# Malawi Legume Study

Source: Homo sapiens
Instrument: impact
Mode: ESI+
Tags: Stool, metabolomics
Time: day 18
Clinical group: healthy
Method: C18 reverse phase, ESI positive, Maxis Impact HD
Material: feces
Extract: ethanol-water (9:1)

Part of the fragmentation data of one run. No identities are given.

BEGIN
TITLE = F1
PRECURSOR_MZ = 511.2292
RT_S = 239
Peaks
109.0828,9
143.1188,10
145.0983,7
161.1309,7
206.0792,7
216.1118,8
232.9525,7
247.9675,8
255.9805,7
295.0652,9
316.1277,9
377.2971,8
378.1808,9
391.2780,8
395.0970,7
395.2255,11
413.2661,100
414.1841,7
414.2648,32
425.9600,8
429.9371,9
431.2724,29
432.2804,13
442.7998,7
444.1872,7
445.5380,10
446.7399,7
508.3288,8
END

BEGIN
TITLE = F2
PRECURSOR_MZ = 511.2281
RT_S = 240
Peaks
123.1178,8
135.0764,7
142.9397,8
246.1099,7
303.0867,8
305.9873,8
309.1044,8
314.1261,9
347.0041,7
355.2700,9
376.4366,10
378.6638,7
388.1483,7
388.2718,8
410.9842,8
413.2713,100
414.2722,19
414.3048,7
420.1051,7
426.4910,9
430.9886,7
431.2800,39
432.2700,10
434.7885,7
446.0804,10
474.3638,13
483.9696,7
494.4845,7
END

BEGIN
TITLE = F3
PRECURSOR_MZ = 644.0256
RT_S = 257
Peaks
114.0567,63
162.1393,69
177.0451,78
211.1452,51
220.0649,51
221.1421,65
223.1254,71
243.9361,51
272.0884,53
288.9857,59
309.9510,53
325.0878,92
329.8692,61
339.0511,53
346.9182,57
356.1872,55
371.1199,69
394.1068,55
395.3033,69
395.9073,100
416.9009,55
425.0026,57
427.0905,51
510.2458,53
550.0612,53
588.4338,63
609.3748,78
641.5197,69
END

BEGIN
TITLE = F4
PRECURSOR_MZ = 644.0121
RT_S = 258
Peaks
131.0924,6
136.0559,6
142.9369,7
144.1116,7
175.1102,5
177.0510,13
179.9863,7
185.1638,6
197.0355,5
239.1294,6
261.8870,6
274.9089,6
298.9993,6
309.0904,7
320.9192,7
347.1212,5
397.0975,6
416.2047,7
462.9746,7
469.1069,7
495.0597,8
513.0999,6
516.2023,6
558.9272,6
587.2014,7
598.1305,8
641.0079,12
644.0117,100
END

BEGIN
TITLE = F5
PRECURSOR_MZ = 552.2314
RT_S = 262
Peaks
87.0480,5
133.0876,7
161.1299,5
175.1468,6
210.1167,5
232.1287,5
395.2265,20
396.2287,9
413.2378,40
414.2451,11
415.2296,5
429.1290,5
429.2328,6
431.2491,31
432.2411,5
449.2619,8
450.2657,5
493.1876,32
494.2027,14
495.1891,5
511.2026,40
512.2039,12
529.2158,100
530.2147,28
531.1885,13
531.2214,10
548.2267,5
550.3362,5
END

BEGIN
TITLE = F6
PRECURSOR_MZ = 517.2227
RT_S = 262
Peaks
135.0813,7
137.0552,7
137.1365,9
142.9388,100
160.9501,8
171.0171,9
213.1355,7
213.1719,8
312.9456,7
324.1023,7
365.2285,7
375.7686,7
386.1116,8
394.2159,7
399.2336,9
400.3293,12
403.2322,7
435.2654,8
436.2282,7
444.1597,8
469.2241,7
476.1835,9
484.1722,7
487.1073,7
493.6847,7
514.3082,8
514.3451,8
517.2157,45
END

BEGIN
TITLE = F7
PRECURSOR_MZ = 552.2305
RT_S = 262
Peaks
87.0405,4
102.0740,4
133.0811,5
161.1330,5
175.1517,4
267.0993,4
309.2008,5
327.1686,4
331.1555,6
357.2753,4
393.2014,4
395.2241,28
396.2195,7
413.2350,42
414.2392,21
431.2476,26
449.2615,5
493.1886,25
494.2007,7
511.2072,42
512.2082,13
513.2051,6
527.2033,4
529.0799,4
529.2134,100
530.2161,33
531.2215,5
533.2954,4
END

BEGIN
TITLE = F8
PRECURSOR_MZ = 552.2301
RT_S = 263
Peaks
100.1171,3
124.0807,4
155.1092,4
161.1353,4
251.0969,5
291.1267,3
320.1648,3
395.2244,29
396.2250,6
413.2374,55
414.2409,13
415.2455,4
431.1869,4
431.2448,23
432.2534,5
433.2637,3
439.0978,4
449.2556,4
486.3238,4
493.1957,41
494.1602,5
495.1796,6
511.2077,39
512.2005,7
529.2151,100
530.2172,28
531.2214,7
547.2043,3
END

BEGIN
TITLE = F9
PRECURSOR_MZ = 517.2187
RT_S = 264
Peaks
94.0749,8
107.0840,8
121.1049,7
124.0565,9
124.0831,9
140.0632,7
142.9390,100
162.1173,9
163.1115,8
173.1297,10
193.1233,8
217.1001,9
240.0013,7
287.1138,11
289.1453,11
303.1771,9
315.1534,8
316.1608,8
337.1127,10
338.1109,10
347.0764,7
372.1360,7
388.1707,10
460.2171,9
501.3861,9
514.3079,8
515.1470,8
517.2233,82
END

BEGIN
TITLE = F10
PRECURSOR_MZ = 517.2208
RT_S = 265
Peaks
116.9990,5
142.9389,100
170.1206,5
171.0505,6
177.0516,6
180.0589,6
197.1293,5
210.1198,6
218.0012,5
241.1982,7
261.1469,5
286.0114,6
300.1350,5
310.9725,6
314.1667,5
320.1983,6
359.1734,6
372.1277,6
377.2205,6
385.3293,6
403.2274,8
417.3632,6
421.2160,5
435.2512,7
469.0225,8
499.4827,6
515.3965,7
517.2189,44
END

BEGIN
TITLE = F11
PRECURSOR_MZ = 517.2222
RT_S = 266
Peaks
140.0639,4
142.9386,100
149.1327,4
177.0571,5
187.0350,3
199.1274,6
207.1425,4
249.1924,4
267.9445,5
278.2460,3
322.1894,6
331.0950,4
351.2493,6
356.2809,4
357.2786,3
369.1885,4
381.3229,4
382.2448,3
395.7162,7
420.1315,4
423.0410,5
431.2524,3
441.0439,4
467.7671,4
511.0963,4
515.2855,5
515.5124,4
517.2191,44
END

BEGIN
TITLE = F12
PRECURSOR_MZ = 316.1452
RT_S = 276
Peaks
81.0712,5
105.0366,9
124.0746,12
125.0788,5
149.0379,7
149.0587,35
150.0597,9
180.1030,100
189.0705,5
196.0685,6
203.0773,5
204.0369,5
210.1434,7
217.1558,5
219.1377,7
222.0430,16
226.0296,5
240.0576,15
246.1489,5
255.1615,5
259.1791,5
264.1541,7
267.1307,7
270.1680,6
289.1007,6
303.1681,21
304.1711,14
316.1443,10
END

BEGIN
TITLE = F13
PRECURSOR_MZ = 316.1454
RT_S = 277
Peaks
96.0840,4
105.0385,5
124.0757,18
137.1137,6
149.0605,28
150.0661,9
162.9048,5
170.0605,4
180.0496,4
180.1014,100
181.0835,5
181.1077,10
196.0653,8
222.0428,13
224.0620,4
224.1279,5
240.0553,28
242.0728,4
254.0714,5
258.0694,6
259.0719,6
264.1469,4
264.1666,4
274.0354,4
275.0700,4
283.0998,4
303.1706,48
316.1425,4
END

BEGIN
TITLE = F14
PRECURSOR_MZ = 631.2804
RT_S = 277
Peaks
162.0936,8
165.9805,9
180.1070,18
222.0450,9
236.0610,12
240.0515,20
254.0706,18
284.1208,9
299.1382,19
301.1115,8
303.1688,15
334.1218,11
345.1479,10
347.0877,8
347.1271,63
348.1302,11
358.1712,9
365.1372,46
366.1451,10
377.1288,10
378.0886,8
400.1347,10
401.1480,20
506.1958,16
508.2243,18
547.2018,9
587.2606,11
631.2816,100
END

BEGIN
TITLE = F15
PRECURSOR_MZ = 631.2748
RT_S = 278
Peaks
163.0314,10
166.0996,9
180.1040,14
207.1441,8
232.9772,9
236.0628,8
243.1519,8
256.9738,9
259.1791,8
303.1524,7
331.1172,7
332.1897,7
339.3930,10
347.1271,18
351.1260,10
359.1447,7
365.1449,30
366.1513,10
373.0146,9
373.8671,9
433.0455,8
443.7017,10
471.2681,7
524.3643,10
527.8236,10
572.0081,8
587.2330,7
631.2762,100
END

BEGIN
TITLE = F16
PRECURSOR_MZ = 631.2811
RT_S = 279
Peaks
180.0997,7
205.0398,8
222.0437,10
225.1042,7
234.9462,7
236.0535,9
240.0525,12
243.2474,8
254.0713,10
299.1375,8
303.1726,12
329.1197,16
337.9907,7
341.1269,7
345.1451,12
347.1277,25
348.1359,8
356.1351,9
359.1270,9
365.1390,54
389.2401,7
400.1306,7
452.1865,13
480.2250,7
506.0707,8
508.2080,7
614.1669,7
631.2826,100
END

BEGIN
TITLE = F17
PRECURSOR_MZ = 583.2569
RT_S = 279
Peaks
103.9795,7
159.1197,9
162.0866,8
187.1553,7
212.1251,8
237.1012,15
269.1308,11
297.1224,76
298.1306,13
330.1516,7
332.1753,11
370.1490,8
388.6726,8
407.0513,7
414.7273,8
432.6812,8
448.1823,7
456.7562,7
463.2039,7
465.2264,8
468.0909,6
509.2217,8
521.2540,6
553.1500,7
558.2757,10
564.3238,7
565.2806,7
583.2628,100
END

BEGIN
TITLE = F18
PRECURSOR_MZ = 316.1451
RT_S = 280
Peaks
102.0916,2
120.0811,5
121.0881,3
124.0764,10
149.0617,16
166.0884,11
180.1026,100
181.1038,11
182.1077,3
196.0632,7
204.0351,7
210.0447,3
222.0439,14
240.0569,24
241.0682,4
246.0141,2
246.1614,2
250.9745,2
254.0701,3
258.0664,6
303.1709,31
304.1760,8
305.1859,2
307.1278,2
316.1456,4
END

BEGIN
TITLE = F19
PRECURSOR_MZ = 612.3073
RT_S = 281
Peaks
146.0589,6
180.1015,24
181.1024,2
188.0738,2
190.0849,7
202.0857,49
203.0883,3
281.1635,4
303.1697,22
304.1715,3
313.1528,100
314.1555,9
325.0841,2
325.1553,37
326.1563,7
343.1673,3
347.1304,5
348.1279,2
365.1425,9
366.1523,5
367.1626,5
399.1183,3
468.2496,5
469.2467,3
490.2321,4
508.2269,2
511.2088,3
593.3372,2
END

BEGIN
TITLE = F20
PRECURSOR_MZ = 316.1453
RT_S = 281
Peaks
81.0581,4
116.0017,3
124.0767,23
134.0956,4
149.0608,24
150.0619,3
166.0832,3
169.0454,3
178.0560,8
180.1023,100
181.1070,5
196.0659,7
204.0373,5
206.0587,3
211.8804,3
214.0739,3
222.0436,7
240.0532,42
241.0570,4
242.0704,6
255.0517,3
258.0623,9
262.1886,3
277.2236,3
296.2945,3
303.1729,36
304.1702,5
316.1418,6
END

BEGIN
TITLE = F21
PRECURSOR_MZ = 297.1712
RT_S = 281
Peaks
95.0873,4
124.0747,19
125.0845,24
126.0919,36
127.0969,5
131.0727,18
136.0801,5
149.0926,3
154.0772,43
163.0824,12
164.0703,10
166.0874,100
167.0911,18
172.0951,6
179.0937,10
180.1024,59
181.1141,4
210.1207,6
211.1253,3
233.1098,5
235.1331,26
236.1337,3
237.1385,5
253.1346,4
271.1463,12
283.1459,5
286.1661,4
291.1625,8
END

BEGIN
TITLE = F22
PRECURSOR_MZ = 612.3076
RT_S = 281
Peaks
124.0784,4
146.0593,9
147.0625,3
180.1031,22
190.0842,5
202.0845,51
203.0858,3
236.0597,4
281.1615,5
303.1691,22
304.1701,3
313.1010,4
313.1524,100
314.1531,7
325.1521,34
326.1552,15
343.1659,3
344.1737,3
347.1277,7
365.1391,6
366.1545,5
367.1617,4
401.1333,3
413.2347,3
468.2462,2
490.2296,6
491.2365,2
506.2011,2
END

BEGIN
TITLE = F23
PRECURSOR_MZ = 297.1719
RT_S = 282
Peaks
110.0621,6
117.0593,7
120.0833,8
121.0900,6
124.0732,12
125.0861,15
126.0707,9
126.0914,77
127.0932,7
131.0741,32
136.0821,7
138.0900,7
140.0783,8
154.0791,34
163.0823,8
166.0868,100
167.0808,11
172.0926,11
180.1035,78
181.0802,10
181.1084,15
211.1250,6
212.1329,7
235.1290,23
236.1374,6
271.1421,13
285.1609,7
291.1715,11
END

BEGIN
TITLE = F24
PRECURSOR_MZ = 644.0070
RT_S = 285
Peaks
80.0513,11
133.0850,9
158.9962,8
172.0536,8
193.1232,13
201.0127,10
218.0311,9
225.1301,10
231.1267,8
266.9789,8
272.0824,9
288.9545,9
315.6770,13
333.1877,9
357.2952,8
359.0411,9
442.7120,10
452.2775,9
474.2988,10
543.0389,9
549.2526,19
597.1312,9
614.6472,9
620.0645,9
640.0438,11
640.9733,13
642.3139,8
644.0140,100
END

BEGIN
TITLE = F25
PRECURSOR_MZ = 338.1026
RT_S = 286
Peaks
120.0816,19
121.0903,21
124.0742,28
159.0306,22
165.0747,24
169.1099,18
180.0963,100
188.0457,25
194.1018,15
196.0650,18
197.0147,23
204.0352,18
222.0426,20
228.0568,22
240.0488,24
246.0846,16
257.0939,15
258.0672,30
277.1641,19
289.0188,16
296.1686,16
303.1695,31
305.2090,24
308.1595,25
310.9152,17
316.1467,66
322.9776,17
325.2037,24
END

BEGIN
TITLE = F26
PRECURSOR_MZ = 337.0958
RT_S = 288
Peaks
138.0564,32
143.0886,26
153.0514,34
162.0924,32
173.0154,36
176.9760,33
178.0547,36
180.1011,100
181.1022,29
199.9925,36
222.0441,47
229.0727,29
230.1428,34
235.0310,28
238.1097,33
241.0584,47
242.0598,30
263.0724,26
273.2346,39
290.9877,28
293.1143,34
303.1725,97
304.1671,63
316.1192,32
316.1447,63
319.6921,28
331.7112,37
332.2162,36
END

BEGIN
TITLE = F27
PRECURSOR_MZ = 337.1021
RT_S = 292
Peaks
74.9763,5
102.0176,4
126.0911,4
133.1015,3
150.1364,3
152.0677,3
161.1270,4
194.0499,3
195.0286,3
212.9919,3
239.1079,3
243.2146,3
244.0460,4
246.1146,4
254.1417,4
257.0432,3
276.1616,3
286.0004,3
289.9222,3
293.1148,4
298.9442,4
303.1735,3
308.9577,5
313.0965,3
316.1390,5
331.2161,4
335.1879,4
337.1057,100
END

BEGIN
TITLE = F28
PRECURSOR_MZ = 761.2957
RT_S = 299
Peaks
115.0568,10
146.0269,11
229.0036,9
236.0909,9
237.0979,10
240.1250,13
241.1176,9
252.0070,12
257.1332,9
271.1451,22
275.2402,9
291.1990,9
297.0332,10
299.1377,99
300.1431,46
331.0818,9
414.9144,11
474.5107,9
475.1764,100
476.1744,39
615.4838,9
622.5889,9
640.2443,9
714.0528,9
727.0568,14
728.3847,9
728.4412,10
761.2865,16
END

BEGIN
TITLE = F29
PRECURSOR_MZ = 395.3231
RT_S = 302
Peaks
95.0615,42
112.0872,79
119.0810,4
149.1288,3
161.1348,3
163.0358,4
166.8469,5
180.9279,5
183.1125,4
188.9980,3
198.9861,4
217.1653,6
229.1630,4
232.0073,5
240.0155,5
240.0402,4
262.9942,4
297.1553,4
305.1210,4
325.1401,4
350.2146,4
351.8768,4
373.0113,4
375.2173,7
376.3340,100
377.3322,23
378.8553,6
393.2086,5
END

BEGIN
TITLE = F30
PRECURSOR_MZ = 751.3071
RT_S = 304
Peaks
86.0845,6
191.7724,6
216.9263,8
268.0338,8
274.2770,6
299.1394,23
314.8863,7
321.6826,6
335.2222,8
336.9380,6
340.9574,6
376.2045,6
437.1956,100
438.2011,27
439.1981,14
453.1550,6
465.2643,6
480.8810,6
532.0517,5
568.2552,7
611.9857,9
667.1038,6
677.6414,11
688.9771,5
697.7434,6
705.5504,8
718.5480,6
748.2233,7
END

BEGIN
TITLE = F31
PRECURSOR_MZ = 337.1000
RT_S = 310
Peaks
82.0139,4
95.0121,4
133.0761,3
158.0123,3
160.0805,5
174.0731,4
180.0984,3
180.9846,5
189.1284,3
195.0703,3
196.9402,3
200.0559,2
201.0092,2
201.0540,3
220.8689,4
227.1179,3
229.0391,2
235.0138,8
266.1555,3
282.0580,3
303.8948,3
321.2537,3
335.2195,4
337.1045,100
END

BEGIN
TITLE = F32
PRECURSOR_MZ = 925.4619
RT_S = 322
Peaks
140.0695,15
152.0673,12
158.9127,7
163.0655,6
220.0409,16
250.0822,6
275.0108,7
294.0776,22
313.2739,88
314.2874,9
456.2988,8
460.3578,7
496.1989,10
514.3032,15
532.1917,7
532.2999,100
533.3052,57
534.3066,11
544.3044,11
562.3168,14
563.3262,7
580.3269,8
677.9662,9
778.4061,15
906.4377,9
907.4315,9
922.0181,24
925.4558,65
END

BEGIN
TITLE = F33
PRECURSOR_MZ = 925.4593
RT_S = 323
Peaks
155.8499,6
170.0851,11
188.0870,5
220.0417,5
271.9302,6
276.0669,5
313.2723,100
314.2785,20
436.2808,6
454.2455,5
514.2921,18
532.3044,65
533.3060,16
533.3530,5
534.3032,6
544.3002,6
562.3189,20
563.3359,8
566.7173,5
719.6979,5
760.3954,6
778.4020,20
889.0457,7
906.4391,12
907.4510,9
921.9502,5
922.0009,8
925.4673,49
END

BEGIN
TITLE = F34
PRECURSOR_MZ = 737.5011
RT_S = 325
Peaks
135.0790,2
175.1388,2
177.1309,2
184.0726,3
223.1018,3
288.9701,2
305.1668,2
312.1999,3
335.1694,2
358.1613,2
366.9958,2
409.8669,2
437.1878,2
438.2059,2
472.1347,2
481.6780,2
487.9784,2
543.7090,2
547.5240,2
662.4838,2
691.3538,2
694.1627,2
699.0414,2
700.1749,2
724.9589,2
730.0424,2
735.4189,4
737.5021,100
END

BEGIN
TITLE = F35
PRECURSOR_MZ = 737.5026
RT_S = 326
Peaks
120.1344,2
184.0712,3
185.0759,3
244.0536,2
283.0467,3
297.0261,3
299.1561,2
330.0699,3
363.2361,2
379.2623,2
386.4251,3
411.1462,2
436.6806,2
440.2793,2
570.1761,2
594.8834,2
606.2348,3
638.4808,2
643.6995,3
650.7145,2
654.2000,2
669.7542,2
674.6165,2
688.0733,2
689.5164,2
729.4320,2
734.8766,2
737.5013,100
END

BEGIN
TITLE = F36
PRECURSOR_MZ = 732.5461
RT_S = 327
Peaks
99.0725,54
109.0254,79
140.0676,67
186.0759,44
231.0193,42
276.0047,42
324.0835,50
346.1128,50
349.2305,48
429.6892,56
449.2039,48
493.8647,54
535.6353,62
551.1567,56
573.3111,38
588.8858,62
621.3429,42
622.0356,81
651.2535,38
663.2332,44
663.7162,38
678.9337,67
691.2443,52
694.6885,44
714.9734,48
719.0426,50
730.2827,56
732.5388,100
END

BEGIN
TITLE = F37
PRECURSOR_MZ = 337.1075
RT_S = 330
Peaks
90.0667,3
111.0817,3
123.0838,4
133.0845,2
142.9651,3
144.9791,3
146.0251,4
148.0846,4
153.0587,3
171.0918,4
189.0225,2
232.9268,4
237.0582,2
247.1925,3
254.1524,3
266.8670,2
270.9318,3
291.9949,3
294.9042,3
296.1532,3
299.1507,3
300.0234,5
306.9632,3
335.0714,3
335.2149,13
337.1067,100
END

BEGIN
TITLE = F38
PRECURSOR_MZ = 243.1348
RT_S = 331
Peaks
83.0112,7
85.0997,7
93.0709,7
99.1143,7
111.0791,8
118.0888,8
123.0447,8
131.0030,7
136.0628,7
160.0551,5
175.0387,6
185.0703,8
187.0632,6
193.0372,6
193.9326,9
203.0355,9
206.1996,7
208.9198,5
212.0992,15
227.1685,8
243.1368,100
END

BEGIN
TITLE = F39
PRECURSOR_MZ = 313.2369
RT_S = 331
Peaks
83.0859,12
140.1157,15
149.0603,100
170.1118,13
170.9731,13
174.9044,16
187.1115,13
200.0939,19
204.9323,25
207.0339,12
209.1293,11
220.9814,12
225.0400,10
240.9436,13
244.9075,13
251.2071,18
252.1444,10
255.2555,12
258.2245,10
265.8531,13
273.2243,13
279.0810,10
280.2998,13
284.0218,10
285.1636,15
292.8969,12
303.1891,11
307.1204,12
END

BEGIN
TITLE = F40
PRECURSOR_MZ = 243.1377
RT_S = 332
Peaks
85.0923,6
133.0607,7
160.0972,7
208.0962,6
213.9115,5
215.1422,6
226.1826,4
233.1335,5
243.1348,100
END

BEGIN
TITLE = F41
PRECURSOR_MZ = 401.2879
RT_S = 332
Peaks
80.0614,9
85.1035,6
113.9480,9
119.0857,5
143.0193,8
197.0105,5
229.1288,6
267.1204,5
275.2475,6
279.2274,6
287.9447,5
310.9524,6
311.9974,6
315.1927,5
321.1337,5
324.1359,10
330.9435,7
335.0139,6
348.0130,6
369.6803,9
374.9770,5
375.9066,5
379.0075,6
383.2839,7
383.3517,7
389.0827,9
399.3193,14
401.2906,100
END

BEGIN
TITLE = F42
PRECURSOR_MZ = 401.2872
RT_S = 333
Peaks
87.0260,7
115.9621,13
119.0746,8
133.9681,7
156.0928,10
161.0070,8
167.1723,7
168.9542,8
206.9817,8
219.0162,8
238.2415,7
239.2472,13
267.1062,8
285.2462,9
289.0291,8
299.1521,10
303.1770,7
335.2760,7
336.0017,9
337.6540,7
339.2129,7
347.0315,7
352.7261,12
359.0966,19
374.2108,13
398.2538,10
399.3148,12
401.2854,100
END

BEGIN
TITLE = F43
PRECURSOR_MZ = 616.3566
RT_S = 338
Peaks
152.0713,27
188.0920,47
204.9766,38
206.1008,21
229.9247,21
243.9391,21
244.9286,22
245.9390,45
246.9193,38
247.9334,44
263.9554,22
269.9369,25
274.9312,19
287.9461,42
311.9433,23
313.2734,100
314.2836,20
331.9565,20
393.9707,31
413.9753,24
477.9908,19
532.3033,63
533.3135,26
540.0015,56
558.0208,25
562.3112,29
580.3301,52
598.3360,60
END

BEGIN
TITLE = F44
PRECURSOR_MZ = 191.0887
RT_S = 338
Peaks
121.0801,6
155.0340,6
161.0951,5
167.9529,5
173.0334,6
188.0607,6
189.0738,18
191.0850,100
END

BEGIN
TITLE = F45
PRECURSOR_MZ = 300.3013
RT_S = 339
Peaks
95.0893,4
136.0102,2
252.2707,12
256.2578,2
264.2400,3
264.2700,12
266.2852,4
282.2007,3
282.2249,5
282.2794,100
283.2820,25
284.2979,7
298.3162,2
END

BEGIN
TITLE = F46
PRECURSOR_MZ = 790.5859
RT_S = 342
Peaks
117.0913,100
158.9268,48
159.1389,27
160.0995,31
175.1339,47
177.0568,33
184.0728,87
191.0695,27
217.0169,29
233.1755,37
286.8932,27
299.1541,46
313.1726,34
333.9024,29
374.2924,29
392.0354,29
419.2146,29
440.2141,36
569.9034,32
615.7570,27
625.1487,29
632.9452,27
640.9924,27
713.2385,35
730.2908,30
739.6586,29
788.6693,31
790.5836,87
END

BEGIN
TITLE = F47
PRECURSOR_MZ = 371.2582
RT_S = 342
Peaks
85.0447,43
95.0599,45
105.0717,52
126.0899,74
135.1136,43
156.9993,40
160.1176,48
168.0018,40
180.0846,52
191.9607,64
193.9767,48
221.1393,47
229.1676,36
229.9111,48
230.9859,43
232.1063,50
235.1751,71
245.9445,36
269.2669,40
278.9525,40
296.1606,64
313.2408,100
327.9651,50
329.2033,41
331.2242,48
355.3071,45
358.0138,91
363.8279,53
END

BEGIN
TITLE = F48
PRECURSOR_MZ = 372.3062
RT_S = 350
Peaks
82.0741,38
85.0268,97
110.0921,43
112.0851,51
132.0115,36
142.0906,41
144.1037,36
164.9351,54
175.0047,41
186.0220,39
230.9077,59
232.1282,48
255.0638,52
286.0027,59
288.9809,46
297.9852,100
304.1491,43
308.3054,38
315.2370,49
320.9251,48
327.9378,39
328.2054,48
329.0112,36
332.9825,64
338.9915,39
356.3248,52
370.3127,36
370.4350,36
END

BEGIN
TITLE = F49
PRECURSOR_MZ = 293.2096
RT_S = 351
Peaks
149.0230,9
160.0137,7
162.9846,9
166.9798,7
169.1655,5
178.0971,8
180.0837,5
210.1171,7
234.9196,5
246.8779,8
257.1083,8
262.1035,6
264.8658,8
264.9400,5
271.1918,10
273.0003,7
273.7128,8
275.2029,6
277.1391,6
281.0905,6
283.1798,9
287.1511,5
291.2496,5
293.2133,100
END

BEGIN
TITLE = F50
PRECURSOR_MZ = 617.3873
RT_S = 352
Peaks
186.9666,11
227.9294,17
243.9415,16
245.9373,38
246.9210,20
247.9352,24
267.9451,19
269.9382,28
274.9330,15
277.0902,20
285.9505,10
287.9504,14
289.9472,14
290.9253,17
309.9540,13
329.9559,19
331.9541,26
333.9510,13
351.9595,12
371.9644,15
393.9693,13
413.9745,24
415.9734,16
455.9861,17
475.9975,19
477.9831,21
540.0053,56
617.3922,100
END

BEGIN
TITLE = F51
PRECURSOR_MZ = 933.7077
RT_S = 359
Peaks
164.0114,4
224.0742,4
243.0979,3
259.1156,3
261.1003,5
262.1089,3
301.7019,3
311.0744,3
313.2747,4
319.1950,10
337.2077,39
338.2088,8
343.2280,9
355.2163,80
356.2220,13
357.2147,4
359.2240,3
373.2289,11
415.2234,4
433.2338,6
434.2368,3
476.2764,12
477.2936,5
635.3834,6
635.4584,100
636.4627,34
637.4606,8
639.4499,3
END
